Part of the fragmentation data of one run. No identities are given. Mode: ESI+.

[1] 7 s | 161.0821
big peaks: 161.082	120.056	93.045	68.050
mid-size peaks: 121.064	95.061	96.045	134.071	54.035	119.060	79.029
small peaks: 69.046	111.056	108.055	92.050	67.030	156.140

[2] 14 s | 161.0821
big peaks: 161.082	120.056	93.045
mid-size peaks: 68.050	121.063	96.045	134.071	95.061	119.061	79.029
small peaks: 92.050	111.056	54.034	69.045	136.050	67.030

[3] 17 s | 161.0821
big peaks: 161.082	120.056	93.045	68.050
mid-size peaks: 121.064	96.045	134.071	119.061	95.061	79.030	54.035
small peaks: 92.050	111.055	69.045	67.030	108.056	78.034	94.040	66.034	107.060	131.972	96.990	67.042	80.050

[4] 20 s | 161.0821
big peaks: 161.082	120.056	93.045	68.050
mid-size peaks: 96.045	121.063	95.061	134.071	119.060	79.030
small peaks: 69.045	111.055	54.034	80.050	92.050	108.056	66.034	115.048	107.060	67.030	148.057	113.079

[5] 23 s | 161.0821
big peaks: 161.082	120.056	93.045	68.050
mid-size peaks: 121.064	96.045	119.060	134.071	95.061	79.030	54.035
small peaks: 111.056	69.045	108.055	92.050	148.018

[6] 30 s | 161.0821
big peaks: 161.082	120.056	93.045	68.050
mid-size peaks: 96.045	121.063	95.061	119.060	134.071	79.029	54.034	92.050
small peaks: 137.927	151.077	111.055

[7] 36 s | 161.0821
big peaks: 161.082	120.056	93.045
mid-size peaks: 68.050	96.045	121.064	95.061	119.061	134.071	54.035
small peaks: 79.030	111.056	67.030	107.060	92.050	105.045	155.170	105.070	69.045	83.062	86.115	136.050	94.041

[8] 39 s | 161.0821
big peaks: 161.082	120.056	93.045	68.050
mid-size peaks: 121.064	95.061	134.072	96.045	119.061	92.050
small peaks: 79.029	111.055	69.045	54.035	108.945	108.056	114.852	94.040	72.890	89.968

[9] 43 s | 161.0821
big peaks: 161.082	120.056	93.045	68.050
mid-size peaks: 96.045	121.063	134.071	95.061	119.060
small peaks: 54.034	110.060	92.050	67.030	111.056	79.029	136.050	108.056	80.050

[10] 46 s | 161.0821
big peaks: 161.082	120.056	93.045
mid-size peaks: 68.050	121.064	134.071	95.061	96.045	119.060	54.034
small peaks: 79.030	64.925	64.922	69.045	94.040	92.050	64.928	111.056	94.053	108.056	80.012

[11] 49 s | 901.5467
big peaks: 545.217
mid-size peaks: 573.212	499.212	529.223	517.222	546.220	605.238
small peaks: 555.202	518.226	535.234	527.207	69.070	574.215	563.226	500.222	501.236	473.190	530.226	562.218	471.216	83.086	577.243	561.210	606.240	516.215	97.101	823.508	564.235

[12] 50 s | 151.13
big peaks: 61.011	120.941
mid-size peaks: 135.927	146.982	72.938	151.131	128.971	138.951	109.015	69.934	102.930
small peaks: 105.917	90.948	70.942	108.017	117.917	100.010	132.102	70.958	68.943	62.019	87.907	67.935	135.104	68.936	71.930	88.953	139.017

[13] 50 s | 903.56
big peaks: 546.222	545.219	547.223
mid-size peaks: 574.217	500.218	530.224	518.222	573.211	606.242	529.221	575.219	531.231	519.232	499.209	517.221
small peaks: 501.222	69.070	229.823	565.239	538.262	83.086	579.086	528.204	556.195	799.122	535.232	607.253	158.089

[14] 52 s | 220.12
big peaks: 220.119	134.956
mid-size peaks: 150.951	192.962	136.062	152.967
small peaks: 178.946	61.011	205.096	202.108	174.951	196.956	193.963	168.961	135.054	159.006	90.948	175.098	89.940	135.958	67.055	62.019	185.082	79.022	157.011	59.050	162.077	72.937

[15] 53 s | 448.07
big peaks: 191.954	267.019	154.086	280.026
mid-size peaks: 268.025	226.016	370.058	293.034	321.029	241.003	227.024	209.964	150.951	192.957	243.020	204.962	281.030	294.039
small peaks: 244.026	220.977	217.970	215.972	303.021	254.012	225.008	168.959	209.014	261.030

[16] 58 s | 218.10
big peaks: 218.103	157.011
mid-size peaks: 61.011	159.006
small peaks: 136.062	149.069	158.014	139.000	190.968	158.954	190.108	79.022	199.005	157.953	83.049

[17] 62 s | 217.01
big peaks: 157.011
mid-size peaks: 61.011
small peaks: 139.000	136.062	149.070	199.004	79.022	155.955	158.014	174.985

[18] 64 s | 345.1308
big peaks: 345.130
mid-size peaks: 302.124	132.044	259.119	284.114	327.119
small peaks: 137.060	334.113	232.107	55.935

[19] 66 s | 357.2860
big peaks: 227.175	114.091	244.202	357.286	340.259
mid-size peaks: 131.118	209.165	96.081	339.275	322.248
small peaks: 226.191	228.179	113.108	65.083	341.263	115.095	245.205	210.149	228.160	69.070

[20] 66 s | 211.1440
big peaks: 152.107	194.117
mid-size peaks: 176.107	110.060	98.060	166.123
small peaks: 153.110	137.059	195.121	150.951	97.065	96.081	134.956	69.034	61.011	81.070	179.070	131.086	69.071	205.928	93.043	148.112	79.054	180.943	181.049

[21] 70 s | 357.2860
big peaks: 227.175	114.091	244.202	357.286	131.118
mid-size peaks: 340.259	209.165	339.276	96.081	322.248	226.191
small peaks: 228.179	154.086	113.107	341.262	69.070	245.204	210.149	210.168

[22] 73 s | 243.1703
big peaks: 114.091
mid-size peaks: 85.065	113.060	131.118
small peaks: 115.095	67.055	208.133	84.960	181.050	227.175	140.047	102.092	96.081	113.107	155.070	243.170

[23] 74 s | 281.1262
big peaks: 64.643	153.100
mid-size peaks: 60.291	57.280

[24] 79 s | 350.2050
big peaks: 332.194	350.206
small peaks: 333.199	97.877

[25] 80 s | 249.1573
big peaks: 249.157
mid-size peaks: 203.070	188.925
small peaks: 175.075	170.915	65.027	65.024	171.043	143.049	161.059	189.055	204.076	217.049	199.924	159.080	70.038

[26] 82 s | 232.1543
big peaks: 114.091
mid-size peaks: 214.143	132.102
small peaks: 96.081	55.055	101.060	115.076	69.070	115.095	215.147	83.049	97.065

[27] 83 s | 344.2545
big peaks: 114.091
mid-size peaks: 227.175	131.118	326.243	244.202	327.227	228.159
small peaks: 89.060	96.081	133.086	214.144	115.095	195.149	69.070	101.060

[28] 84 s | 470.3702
big peaks: 114.091	227.175	357.286	470.370	209.165	244.202	340.259	322.249
mid-size peaks: 453.343	452.359	96.081	226.191	131.118	339.275	228.159	113.107
small peaks: 228.179	435.331	358.289	341.260	323.254	69.070	454.349	210.168	210.148	115.095	245.205	208.181

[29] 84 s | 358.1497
big peaks: 154.086
mid-size peaks: 114.091	228.159	136.076
small peaks: 227.175	245.186	119.049	340.139	196.097	341.241	155.090	358.148	132.102	96.081	209.164	340.260	137.060	131.118

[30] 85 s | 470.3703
big peaks: 114.091	227.175	209.165	244.202	357.286	470.370
mid-size peaks: 340.258	322.248	96.081	131.118	453.346	228.179	226.191	358.289	341.264	452.359	228.159	454.347	323.253	245.206	210.168	339.275	115.095	113.107
small peaks: 69.070	435.334	436.335	210.149

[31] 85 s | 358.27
big peaks: 154.086	114.091
mid-size peaks: 228.159	227.175	245.185	136.076	358.269	341.242
small peaks: 96.081	340.259	340.139	209.165	132.102	119.049	131.118	196.097	155.090	115.095	322.247	113.107	214.143	69.070	244.202	137.060	85.029	229.163	226.191	97.065

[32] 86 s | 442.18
big peaks: 442.176
mid-size peaks: 204.076	113.021	185.042	279.118	259.079	201.036	203.052	112.013	95.011	205.081
small peaks: 96.019	202.045	243.083	84.019	83.011	426.150	186.045	266.073	126.029	260.082	189.052	157.047	264.058	78.915

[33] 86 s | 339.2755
big peaks: 339.275
mid-size peaks: 114.091	227.175	96.081
small peaks: 209.165	226.191	113.107	131.118	322.248	203.034	69.070	115.095	177.055

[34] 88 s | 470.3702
big peaks: 114.091	227.175	244.201	357.286	340.259	470.370	322.248	209.164	453.343
mid-size peaks: 96.081	452.359	131.118	226.191	228.160	339.275	435.332	65.029
small peaks: 113.108	358.289	454.345	69.070	228.179	245.205	282.111	210.169	341.257	323.251	55.974

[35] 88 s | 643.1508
big peaks: 319.045
mid-size peaks: 85.029
small peaks: 91.039	320.048	61.029	448.938	85.114	131.869	228.931	52.012

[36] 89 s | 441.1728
big peaks: 441.175	64.090
small peaks: 279.120	185.042	259.078	204.076	113.021	112.013	201.038	95.010	133.063	51.904

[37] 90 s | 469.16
big peaks: 266.046	215.994
mid-size peaks: 333.037	284.056
small peaks: 267.049	197.982	216.996	334.038	225.990

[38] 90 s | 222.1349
big peaks: 222.135
mid-size peaks: 136.062	205.108	195.124
small peaks: 138.078	109.051	121.051	206.112	193.109	137.068	69.070	62.019	85.065	72.081	177.055

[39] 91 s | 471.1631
big peaks: 268.044	217.992
mid-size peaks: 335.035	286.055	215.994	267.049	266.046
small peaks: 216.999	199.982	114.092	269.047	334.038	285.059	227.176	333.036	308.017	403.096	287.057	209.164	284.056	322.247	218.995	244.202	197.983	220.098	227.986	309.068

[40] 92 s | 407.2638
big peaks: 407.263
mid-size peaks: 136.062
small peaks: 69.070	204.125

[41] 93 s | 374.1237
big peaks: 205.049	177.055	123.044
mid-size peaks: 217.050	189.054	222.077	311.091	175.039
small peaks: 163.039	225.885	201.054	229.049	147.044	206.053	234.076	178.058	297.076	165.055	218.054	151.039	354.963	124.047	312.090	109.029	115.094	223.077	329.102

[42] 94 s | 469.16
big peaks: 266.046	215.994
mid-size peaks: 333.038	284.057
small peaks: 232.069	267.049	197.983	469.166	216.996	114.091	185.040	357.120	86.892	429.889	352.845	340.130

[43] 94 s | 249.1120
big peaks: 249.112	159.080	187.075	131.085
mid-size peaks: 204.078	189.091	161.096	231.102	129.070	157.064	171.080	216.078	188.924	203.070	221.116	145.065
small peaks: 199.075	143.085	205.085	170.072	173.060	169.076	190.122	128.062	141.070	144.056	133.065	174.067

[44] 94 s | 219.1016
big peaks: 189.091	174.067	201.091	219.102
mid-size peaks: 159.080	131.085	192.962	157.065	141.070	169.065	186.068	157.011	150.951	159.006	134.956	129.070	175.075	190.094	191.106
small peaks: 158.073	61.011	152.967	170.073	174.952	178.946	161.096	168.961	163.075

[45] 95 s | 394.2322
big peaks: 394.231
mid-size peaks: 266.184
small peaks: 63.887	267.187	376.220	377.205	378.203

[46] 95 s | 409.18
big peaks: 409.183
small peaks: 136.063	277.780	80.068	199.099	83.087

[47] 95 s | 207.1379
big peaks: 207.138	85.029	189.127	171.117	123.117
mid-size peaks: 123.081	121.101	147.080	147.117	149.096	105.070	184.969	119.086	119.049	161.133	137.067	107.086	145.101	109.101	151.075	69.034	131.086	95.049	109.065	83.049	147.044	81.070	143.085

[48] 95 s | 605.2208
big peaks: 443.168	605.221
mid-size peaks: 64.953	427.135	442.160	411.141
small peaks: 526.612	467.794	436.436	88.935

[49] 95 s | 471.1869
big peaks: 471.184	234.086	268.044	217.992
mid-size peaks: 222.112	441.173	259.078	185.041	163.038	277.104	335.036	113.021	235.093	215.994	286.054	227.175
small peaks: 203.053	266.046	440.167	201.036	114.092	234.110	72.081	219.063	112.014	222.092	95.011	309.129

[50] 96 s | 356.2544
big peaks: 114.091
mid-size peaks: 208.133	227.175	131.118	85.065
small peaks: 113.060	96.081	244.202	190.122	113.108	115.095	226.190	69.070	207.149	225.160	228.159	338.243	95.049	115.076	166.123

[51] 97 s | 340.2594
big peaks: 209.165	322.249	114.091	340.259	96.081	227.175
mid-size peaks: 113.108	226.191	69.070	323.254
small peaks: 85.029	303.050	210.167	209.135	115.076	208.181	115.095	228.159	228.179	322.286	69.034	97.029	61.029	97.065	145.049	134.955	55.055	137.059

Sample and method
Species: Euphorbiaceae
Instrument: Q-Exactive Plus
Preparation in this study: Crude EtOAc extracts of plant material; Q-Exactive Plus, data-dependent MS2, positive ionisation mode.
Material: plant crude extract
Setting: New Caledonia
Extract: ethyl acetate
Method: Q-Exactive Plus, ddMS2, positive mode
Study: New Caledonian Euphorbiaceae part1
